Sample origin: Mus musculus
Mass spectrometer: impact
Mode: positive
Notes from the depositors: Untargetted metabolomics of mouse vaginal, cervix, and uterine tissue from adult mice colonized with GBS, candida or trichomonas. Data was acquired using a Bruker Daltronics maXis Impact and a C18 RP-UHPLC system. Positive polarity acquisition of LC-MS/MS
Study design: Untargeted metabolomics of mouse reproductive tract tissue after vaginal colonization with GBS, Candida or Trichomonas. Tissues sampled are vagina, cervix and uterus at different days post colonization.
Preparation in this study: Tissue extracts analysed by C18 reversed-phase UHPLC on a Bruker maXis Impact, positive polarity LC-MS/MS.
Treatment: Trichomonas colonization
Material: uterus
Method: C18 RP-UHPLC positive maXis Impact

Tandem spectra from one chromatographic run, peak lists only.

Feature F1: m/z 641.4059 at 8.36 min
641.406 999
639.390 138
184.072 52
146.981 15
134.057 15
638.386 15
556.350 9

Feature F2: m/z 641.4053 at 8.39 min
641.406 999
639.391 104
184.072 23
311.294 13
283.261 12

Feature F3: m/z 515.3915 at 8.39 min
515.390 999
184.075 27
371.269 25
371.767 19
184.888 18
341.301 15

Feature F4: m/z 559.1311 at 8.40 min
559.130 999
557.365 290
301.059 126
184.075 99
357.066 97
299.058 70
519.261 66
225.058 65

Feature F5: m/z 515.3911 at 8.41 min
515.391 999
371.262 99
362.758 47
377.235 46
264.274 41
198.968 39
363.170 39

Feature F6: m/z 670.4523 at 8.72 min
670.455 999
622.025 66
184.071 44
311.291 26
283.260 18
668.405 16
623.026 15

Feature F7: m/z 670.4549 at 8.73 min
670.454 999
184.072 58
622.023 46
311.294 22
623.037 18
447.290 16
117.090 16

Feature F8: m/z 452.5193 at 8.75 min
452.516 999
184.070 68
184.886 66

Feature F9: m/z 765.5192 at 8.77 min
184.071 999
765.517 612
625.519 115
164.007 85
623.498 71
626.519 54
146.981 51
120.966 42
185.075 42

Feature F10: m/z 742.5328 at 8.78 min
184.072 999
601.518 434
602.520 185
146.980 67
703.467 66
185.075 62
164.006 50
599.510 45
120.966 42
603.519 41

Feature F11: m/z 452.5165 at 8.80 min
452.518 999
184.072 40
184.886 38

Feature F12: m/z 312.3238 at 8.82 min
312.324 999
88.077 174
242.289 25
310.313 25

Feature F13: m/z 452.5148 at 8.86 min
452.519 999
184.888 41
242.277 33

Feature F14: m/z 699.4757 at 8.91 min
184.071 999
699.475 602
311.292 470
696.644 125
312.294 111
697.649 62

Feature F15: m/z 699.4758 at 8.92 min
184.071 999
699.474 940
311.292 536
696.648 117
312.294 105
697.647 83
226.951 40

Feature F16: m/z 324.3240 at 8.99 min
324.323 999
306.314 205
72.047 53

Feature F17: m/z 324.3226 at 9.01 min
324.323 999
306.314 180
72.044 45
307.315 28

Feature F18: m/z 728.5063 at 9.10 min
728.499 999
184.071 899
146.980 648
668.498 482
669.444 265
544.502 261
542.488 246
666.476 189
545.506 162
545.449 156
523.470 128
546.457 120
585.524 111
725.547 105
670.446 101
726.545 98
667.492 93
362.278 90
86.097 78
586.528 75
725.489 72
543.492 69

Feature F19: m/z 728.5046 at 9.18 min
728.497 999
184.070 584
146.979 406
669.443 204
523.469 200
545.451 190
544.500 104
524.468 87
668.495 85
585.520 73
670.447 67
546.451 67
542.488 63
666.477 62
86.096 58
725.556 39
726.554 38
543.486 33
586.523 31
164.991 27
361.269 26
725.825 25

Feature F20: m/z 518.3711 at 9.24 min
361.189 999
417.251 565
473.314 248
305.126 219
418.254 202
362.192 200
474.316 89
249.065 42

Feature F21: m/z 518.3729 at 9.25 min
361.189 999
417.252 470
473.314 297
362.190 276
418.255 196
305.126 184
474.321 104
249.059 56
451.377 47
419.253 46
306.129 40

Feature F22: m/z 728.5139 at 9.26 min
184.071 999
146.980 305
728.511 255
669.441 162
523.469 131
545.450 109
670.445 76
86.097 47
546.451 46
524.473 40

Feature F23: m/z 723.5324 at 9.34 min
540.471 999
664.461 764
146.980 698
723.534 561
665.465 405
669.439 251
541.473 248
184.070 236
523.468 219
666.474 183
361.269 181
86.097 165
545.452 157
542.484 148
337.269 119
339.291 100
679.458 82
585.518 75
540.412 74
665.411 73
541.408 73
668.477 72

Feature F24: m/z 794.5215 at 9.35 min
184.070 999
651.529 185
735.453 183
611.460 178
736.454 105
794.526 103
728.519 82
652.531 82
146.980 79
612.461 60
185.074 55
780.539 49
606.551 46
86.096 46
615.488 45
737.461 40

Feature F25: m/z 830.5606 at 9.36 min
830.562 999
184.071 992
647.495 881
146.980 614
771.489 595
648.500 399
772.490 286
625.517 157
86.097 124
649.504 97
185.073 94
339.283 84
626.517 82
645.482 60
828.543 54
164.992 54
773.492 54
305.981 47
652.592 41

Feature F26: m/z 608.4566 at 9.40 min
184.070 999
608.457 531
104.106 354
605.732 215
605.397 173
606.385 93
590.453 91
283.257 87
425.399 78
258.107 69
282.282 67
299.307 59
310.308 58
255.228 53
185.072 51
124.997 50
605.472 43

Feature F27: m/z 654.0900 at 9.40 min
654.095 999
597.387 108
184.070 106
226.947 84
651.737 78
346.785 73

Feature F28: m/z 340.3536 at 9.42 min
340.353 999
88.074 190
338.338 63

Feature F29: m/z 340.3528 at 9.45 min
340.353 999
88.075 131
338.337 61

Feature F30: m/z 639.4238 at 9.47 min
639.418 999
283.265 96
184.070 82
309.273 70
281.245 69
117.093 60
255.229 59
311.295 57
310.304 50

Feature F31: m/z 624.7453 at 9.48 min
622.022 999
623.025 177
540.000 109

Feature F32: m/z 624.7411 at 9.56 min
622.022 999
623.025 177
539.999 104
477.984 42

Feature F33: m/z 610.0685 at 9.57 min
610.067 999
184.071 548
310.305 351
282.272 330
327.335 172
104.105 171
565.566 164
608.460 149
283.256 141
299.298 140
309.320 99
200.948 96
281.287 88
252.870 85
566.560 79
300.311 61
311.314 59
328.336 54

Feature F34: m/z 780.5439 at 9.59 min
184.070 999
146.979 280
780.543 270
721.470 198
597.479 190
575.496 103
722.473 95
598.480 68
185.073 50
86.096 45

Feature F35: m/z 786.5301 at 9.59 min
184.070 999
786.533 270
185.074 96
783.562 77

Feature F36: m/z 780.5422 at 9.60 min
184.070 999
146.979 376
780.543 330
597.480 231
721.471 229
575.496 118
722.474 103
598.480 95
576.500 55
185.073 50

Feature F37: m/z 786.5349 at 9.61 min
184.070 999
786.533 255
185.074 99
783.563 67

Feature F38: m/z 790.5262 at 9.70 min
184.070 999
647.496 242
164.005 216
649.506 201
790.522 196
146.980 144
780.539 119
747.488 110
648.500 108
787.524 99
787.035 94
120.965 77
185.073 73
721.472 73
748.495 71
651.531 69
606.548 63
650.513 60
788.593 59
605.556 56
613.477 56
226.945 56

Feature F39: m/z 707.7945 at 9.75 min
184.069 999
707.796 389
311.290 159
185.074 81
528.467 47
226.945 44

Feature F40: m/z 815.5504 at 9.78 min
184.070 999
815.553 782
185.074 129
812.498 120
780.547 115
813.512 108
146.979 107
759.454 94
207.995 87
597.481 66
637.479 53
761.464 46
86.096 45
226.949 43
673.522 43

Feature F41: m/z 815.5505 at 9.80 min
184.071 999
815.552 886
812.505 191
146.979 110
813.513 104
780.545 67
185.073 61
226.947 57
759.450 53
761.470 45
721.471 44
781.548 42
207.997 40

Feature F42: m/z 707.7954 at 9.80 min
184.069 999
707.798 360
311.289 206
185.073 68
652.464 60
528.459 43
265.958 40

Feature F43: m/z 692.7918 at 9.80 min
184.070 999
692.788 538
311.292 327
226.946 118
312.294 71
352.887 68
158.964 62
282.273 60
551.490 58

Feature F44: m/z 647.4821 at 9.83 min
647.479 999
645.463 147
335.217 140
644.086 118
644.424 100
226.948 83
644.759 83
184.068 81
644.374 64

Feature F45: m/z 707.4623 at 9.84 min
184.069 999
707.456 292
311.288 276
185.074 74
226.949 73
705.472 57
652.465 47
265.952 44
312.295 42

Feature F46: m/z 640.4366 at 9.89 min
640.437 999
158.965 89
226.949 86
638.752 80
145.096 76
283.258 68
637.508 64
311.294 57
129.982 53

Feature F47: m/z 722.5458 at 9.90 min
722.546 999
578.514 159
184.069 138
216.918 42
226.946 41
540.481 24
579.518 23
577.513 21
719.454 19
311.292 19
542.479 17
158.961 17
339.326 16
605.529 16

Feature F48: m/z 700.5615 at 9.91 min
264.264 999
119.084 301
265.268 281
226.946 214
520.500 162
184.070 145
311.289 117
282.275 113
682.555 80
312.292 70
502.492 68
521.503 67
252.264 63
697.646 54
653.429 49
158.962 46
120.088 45

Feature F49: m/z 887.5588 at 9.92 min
887.556 999
226.948 98
283.257 98
780.554 88
821.523 87
822.030 59
216.919 45
227.193 43

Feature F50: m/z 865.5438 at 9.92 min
865.542 999
227.199 111
184.073 75
226.947 68
255.228 61
456.828 58
283.258 54
158.962 46
780.546 41
806.566 33
800.001 33

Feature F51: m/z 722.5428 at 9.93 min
722.545 999
578.518 98
184.069 69
339.320 29
226.948 25
577.507 23
579.513 22
119.083 18
216.919 15
158.961 12

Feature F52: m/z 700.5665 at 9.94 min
264.264 999
265.267 214
226.947 211
520.501 140
282.274 132
184.069 101
682.554 82
311.288 79
252.266 75
312.292 66
521.509 65
283.278 49
502.490 49
683.559 47

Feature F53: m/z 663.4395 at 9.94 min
663.435 999
226.946 145
90.976 108
311.289 84
320.859 83
158.962 62
252.873 59
660.925 54
281.240 50

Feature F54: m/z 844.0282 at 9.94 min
844.030 999
184.071 384
780.545 223
146.978 151
227.197 144
226.947 132
721.470 120
781.542 90
265.956 79
283.257 79
597.475 65
840.569 57
86.098 53
820.191 51
722.472 49
129.986 47
575.489 47
158.960 45
255.225 45
819.862 44
842.009 42
777.481 38

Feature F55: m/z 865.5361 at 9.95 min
865.539 999
226.948 205
781.555 88
799.501 80
146.979 72
227.197 69
283.258 67
800.013 61
388.847 56
320.858 56
806.560 55
265.956 54
796.519 51
184.071 49
524.823 49

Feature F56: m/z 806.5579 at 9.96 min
184.069 999
146.979 506
806.557 454
623.493 262
747.482 215
748.486 153
601.511 145
624.497 120
226.948 98
804.542 93
621.478 55
185.073 54
602.510 46
86.095 42
804.849 41

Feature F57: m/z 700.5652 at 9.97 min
264.264 999
226.946 300
265.266 225
282.275 163
520.500 146
184.072 123
311.290 108
697.798 101
158.960 95
698.125 86
252.265 85
502.489 61
521.502 57
682.555 57
697.470 54
312.288 53

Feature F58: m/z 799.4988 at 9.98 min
184.070 999
799.503 755
226.946 172
146.979 124
796.534 94
737.469 85
613.473 85
797.525 72
614.478 69
86.096 64
738.460 59
320.858 57
185.070 45

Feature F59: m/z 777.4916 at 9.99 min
146.979 999
721.469 882
597.477 774
184.070 726
575.494 412
777.486 369
598.481 246
722.477 225
86.097 129
576.502 114
355.065 75
465.231 70
223.060 58
774.554 58
723.480 56
299.057 53
164.987 49
597.409 42

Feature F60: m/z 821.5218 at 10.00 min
821.516 999
184.070 678
819.867 234
819.532 174
146.980 170
226.946 150
637.469 137
761.468 105
762.484 105
763.476 104
780.540 87
767.442 73
639.485 70
227.194 61
216.917 54
754.527 51
86.096 42
643.458 41

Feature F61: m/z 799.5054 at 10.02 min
184.070 999
799.502 822
226.947 153
613.478 115
283.259 85
796.523 78
146.977 77
737.464 73
158.964 63
320.859 54
614.480 52
185.079 47
227.198 46
797.517 44
781.543 40

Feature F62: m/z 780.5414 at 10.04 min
184.070 999
146.979 619
780.542 521
597.478 391
721.469 303
777.992 194
575.496 186
777.491 180
598.482 143
722.471 131
778.490 105
86.095 64
576.501 64
778.995 45
599.477 45
164.989 42

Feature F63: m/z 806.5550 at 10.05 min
184.070 999
146.979 484
806.557 452
747.484 310
623.495 242
226.947 201
624.498 171
748.482 156
804.540 143
804.853 123
601.508 109
621.469 73
265.960 62
164.990 59
602.508 54
86.095 52
185.076 50
745.470 47
777.489 43
